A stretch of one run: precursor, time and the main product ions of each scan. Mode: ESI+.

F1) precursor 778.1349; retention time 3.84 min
{110.073 25, 133.064 34, 136.064 19, 159.074 28, 187.071 43, 215.102 25, 227.065 92, 244.089 21, 245.075 55, 258.105 19, 259.093 19, 262.097 19, 288.118 29, 316.112 100, 317.110 25, 333.135 20, 341.146 20, 369.139 26, 387.151 26, 388.153 26, 622.047 33, 698.960 20}

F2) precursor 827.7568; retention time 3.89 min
{129.102 100, 130.105 8, 183.148 13, 185.089 9, 187.068 11, 212.102 8, 213.085 10, 216.135 13, 223.110 9, 226.117 38, 240.132 21, 243.133 8, 244.127 22, 258.107 11, 313.187 12, 344.128 11, 345.134 10, 415.158 8, 425.224 11, 514.255 8, 544.208 11, 774.147 14}

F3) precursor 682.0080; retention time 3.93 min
{129.098 18, 159.093 46, 170.061 24, 175.118 21, 266.119 29, 299.080 16, 300.179 16, 372.172 16, 388.175 16, 429.227 17, 473.713 17, 494.029 18, 572.945 16, 577.833 17, 599.124 18, 604.807 17, 613.352 18, 622.032 100, 623.025 31, 651.797 18, 675.970 16, 679.349 23}

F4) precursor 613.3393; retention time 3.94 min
{129.102 2, 173.128 2, 176.125 2, 211.142 2, 223.101 3, 225.134 2, 243.129 2, 282.991 2, 285.131 2, 342.250 2, 370.398 2, 389.177 2, 398.200 2, 401.686 2, 406.146 2, 420.848 2, 486.718 2, 490.761 2, 513.834 2, 526.206 2, 556.942 2, 613.338 100}

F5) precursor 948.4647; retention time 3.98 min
{112.891 16, 158.176 14, 187.063 22, 227.066 37, 245.080 18, 270.975 16, 288.122 41, 301.150 26, 311.156 14, 316.112 100, 369.134 15, 386.136 16, 387.152 47, 399.806 19, 472.730 17, 555.515 17, 598.189 16, 608.450 14, 669.883 16, 706.140 17, 852.946 17, 943.656 15}

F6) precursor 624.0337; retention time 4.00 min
{129.102 2, 215.139 1, 269.936 2, 289.944 1, 331.952 3, 351.957 1, 393.970 4, 413.975 2, 415.974 2, 455.986 3, 475.993 3, 477.989 5, 540.006 12, 541.009 1, 558.014 5, 622.028 100, 624.033 3}

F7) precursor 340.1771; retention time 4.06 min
{93.971 93, 120.083 96, 138.059 99, 146.021 73, 147.988 81, 175.009 74, 185.073 81, 189.043 81, 198.076 93, 218.098 82, 226.124 90, 232.938 74, 233.075 78, 234.076 88, 234.889 76, 245.119 96, 264.873 100, 266.090 93, 274.911 80, 299.986 89, 313.210 81, 321.656 93}

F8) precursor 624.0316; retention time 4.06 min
{129.102 3, 274.928 1, 331.953 1, 351.963 1, 393.970 3, 395.964 1, 413.976 2, 415.974 2, 455.988 3, 475.991 3, 477.988 4, 540.005 13, 541.012 2, 558.013 4, 622.029 100, 624.032 4}

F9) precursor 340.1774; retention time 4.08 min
{110.068 100, 131.925 50, 163.031 50, 165.877 55, 165.985 47, 177.013 45, 177.960 46, 194.965 58, 206.051 46, 209.090 46, 221.933 55, 225.078 50, 243.915 45, 251.148 47, 255.131 48, 255.882 43, 259.117 48, 262.982 46, 313.150 46, 313.207 55, 314.995 44, 338.168 47}

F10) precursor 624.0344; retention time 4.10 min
{129.102 1, 269.939 1, 331.954 1, 351.961 1, 353.953 1, 393.969 3, 413.975 3, 415.969 2, 455.987 4, 475.994 3, 477.988 5, 478.985 1, 540.007 16, 541.006 2, 558.015 5, 622.029 100, 624.030 3}

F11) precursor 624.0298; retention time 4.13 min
{125.991 1, 290.926 1, 329.957 1, 331.951 2, 351.960 1, 393.970 3, 413.975 2, 415.971 3, 455.987 3, 457.984 1, 475.994 4, 477.989 5, 540.005 13, 541.007 2, 558.015 4, 559.017 2, 622.029 100, 624.029 3}

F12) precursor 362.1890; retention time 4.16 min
{104.056 15, 111.044 13, 142.090 14, 184.111 15, 225.015 15, 227.941 15, 238.896 16, 238.979 13, 251.066 13, 255.150 13, 291.906 14, 294.110 17, 295.132 14, 298.107 14, 298.997 15, 302.899 15, 304.699 14, 337.204 17, 342.154 14, 342.236 14, 349.713 13, 362.188 100}

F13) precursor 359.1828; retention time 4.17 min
{104.011 35, 131.051 36, 133.100 36, 174.071 36, 179.034 34, 190.050 49, 193.955 34, 196.081 37, 204.121 32, 205.951 44, 209.059 33, 218.095 32, 224.905 39, 234.073 35, 243.005 35, 243.880 34, 277.093 60, 293.135 33, 314.208 36, 315.146 41, 337.189 38, 359.179 100}

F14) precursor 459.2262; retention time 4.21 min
{110.071 100, 120.080 65, 136.076 96, 162.101 36, 166.061 36, 174.092 43, 192.099 37, 193.100 27, 207.122 36, 210.116 24, 229.121 26, 235.117 91, 237.122 87, 257.142 43, 264.107 33, 282.121 37, 284.146 26, 320.170 25, 335.144 27, 357.211 42, 382.151 48, 397.689 43}

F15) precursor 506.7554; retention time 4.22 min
{120.078 15, 129.101 100, 173.092 15, 185.088 19, 201.087 14, 203.072 12, 208.116 12, 209.093 16, 213.082 36, 215.134 14, 216.142 12, 225.125 20, 226.117 38, 226.151 17, 230.847 13, 240.135 19, 260.190 16, 271.178 13, 349.921 12, 370.410 12, 478.234 16, 481.245 12}

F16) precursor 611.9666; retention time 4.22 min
{110.071 51, 120.080 31, 147.113 22, 153.072 17, 201.120 23, 235.120 54, 236.120 22, 237.122 100, 238.123 22, 241.110 17, 257.128 30, 265.118 46, 398.891 17, 406.275 18, 419.865 18, 446.710 17, 462.714 27, 481.498 17, 497.220 24, 506.861 17, 533.223 17, 578.647 19}

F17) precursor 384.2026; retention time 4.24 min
{100.991 11, 144.077 10, 174.896 9, 184.094 10, 196.095 9, 204.801 10, 218.092 9, 221.145 13, 241.116 10, 286.875 10, 295.189 13, 296.192 10, 316.094 9, 345.109 9, 356.440 9, 360.200 11, 360.254 9, 365.074 9, 376.869 9, 381.694 15, 382.195 9, 384.202 100}

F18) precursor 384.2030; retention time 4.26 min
{116.983 14, 139.046 15, 156.890 15, 156.988 17, 165.964 14, 185.944 14, 211.961 13, 216.022 14, 229.877 16, 237.061 18, 245.939 14, 277.090 19, 291.002 14, 301.010 17, 302.781 14, 313.210 16, 315.209 16, 321.135 15, 338.205 14, 341.334 14, 353.954 14, 384.203 100}

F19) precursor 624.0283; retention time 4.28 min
{289.943 1, 331.950 2, 351.957 1, 393.970 3, 413.977 3, 415.972 2, 455.986 3, 475.993 3, 477.989 6, 540.005 14, 541.010 1, 558.014 4, 622.029 100, 624.033 3}

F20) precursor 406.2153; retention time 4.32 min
{129.101 5, 135.965 6, 190.951 5, 207.081 5, 224.872 5, 252.082 6, 259.082 5, 263.108 5, 264.077 6, 319.183 7, 320.672 5, 320.932 5, 321.212 7, 326.281 5, 334.897 6, 337.206 7, 339.217 7, 355.945 5, 359.155 7, 381.711 8, 403.702 8, 406.217 100}

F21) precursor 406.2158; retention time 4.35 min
{124.992 6, 141.100 7, 155.065 12, 168.996 6, 175.041 6, 177.042 7, 189.037 11, 225.087 7, 233.163 6, 263.987 6, 265.165 7, 267.097 7, 274.987 7, 275.099 6, 283.025 7, 284.134 6, 286.073 6, 319.186 9, 320.138 7, 321.214 10, 403.710 12, 406.214 100}

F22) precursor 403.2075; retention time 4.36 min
{103.064 29, 115.963 59, 117.960 26, 119.956 32, 131.976 40, 133.089 26, 153.067 26, 177.127 25, 183.080 25, 199.103 27, 199.949 24, 218.093 44, 227.158 24, 262.128 33, 277.093 42, 284.131 24, 308.961 24, 320.843 24, 347.157 24, 347.995 25, 393.970 35, 403.204 100}

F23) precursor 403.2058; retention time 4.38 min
{98.964 36, 115.963 100, 117.958 43, 119.950 36, 131.977 29, 152.056 26, 174.084 33, 176.960 30, 204.836 34, 205.095 26, 223.952 26, 229.918 36, 240.106 29, 247.925 32, 337.200 43, 347.821 31, 359.243 27, 371.813 31, 373.958 52, 375.963 27, 393.970 28, 403.204 60}

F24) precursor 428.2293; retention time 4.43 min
{120.085 4, 136.074 4, 142.083 3, 144.070 4, 145.018 5, 157.137 4, 198.895 4, 205.092 3, 206.963 3, 220.961 3, 230.001 4, 279.098 3, 284.127 4, 285.098 4, 292.141 3, 300.134 4, 301.038 4, 321.193 3, 333.656 3, 425.722 4, 426.727 4, 428.230 100}

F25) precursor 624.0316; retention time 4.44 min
{289.945 1, 329.956 1, 331.955 2, 351.959 1, 373.966 1, 393.969 4, 413.975 2, 415.970 2, 455.987 4, 475.993 3, 477.990 5, 540.005 13, 541.010 3, 558.016 4, 622.029 100, 624.034 4}

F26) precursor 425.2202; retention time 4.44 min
{112.088 37, 120.001 20, 133.086 28, 145.018 23, 152.059 36, 215.958 22, 227.096 22, 233.077 41, 241.112 25, 277.092 31, 295.194 47, 312.879 20, 319.196 20, 321.118 20, 331.210 26, 332.882 22, 333.278 24, 335.177 21, 380.836 24, 403.238 30, 403.714 30, 425.220 100}

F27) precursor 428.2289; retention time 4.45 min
{122.068 8, 144.075 9, 169.130 7, 177.111 8, 201.997 8, 226.974 10, 231.044 7, 235.069 8, 246.889 8, 248.841 8, 253.909 8, 268.051 7, 269.957 8, 280.033 8, 295.193 7, 318.992 8, 331.209 7, 339.168 9, 387.181 8, 425.724 7, 426.723 9, 428.229 100}

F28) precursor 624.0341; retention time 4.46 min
{269.936 1, 331.955 1, 351.958 1, 393.970 4, 413.974 2, 415.973 3, 455.987 3, 475.993 4, 477.990 5, 540.006 12, 541.009 2, 558.015 4, 622.029 100, 624.034 3}

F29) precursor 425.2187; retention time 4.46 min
{100.995 16, 140.993 17, 146.130 20, 163.029 17, 183.024 17, 208.059 20, 225.102 17, 228.016 17, 229.953 17, 233.070 17, 262.134 18, 277.102 27, 295.195 27, 304.901 19, 313.218 18, 319.177 19, 336.881 17, 339.217 20, 340.849 16, 400.905 19, 413.965 17, 425.214 100}

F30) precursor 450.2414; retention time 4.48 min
{112.050 7, 174.068 8, 182.058 8, 184.968 7, 220.080 7, 255.112 7, 262.134 7, 263.124 8, 277.070 7, 298.884 7, 304.338 7, 317.898 7, 324.970 7, 327.245 7, 337.137 7, 347.142 7, 354.197 7, 359.243 11, 395.650 7, 415.168 9, 447.231 8, 450.241 100}

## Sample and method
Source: Homo sapiens
Instrument: maXis
Method: aqueous extract, maXis
Material: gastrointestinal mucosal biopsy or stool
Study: Human dataset
Tags: Human, Gastrointestinal tract
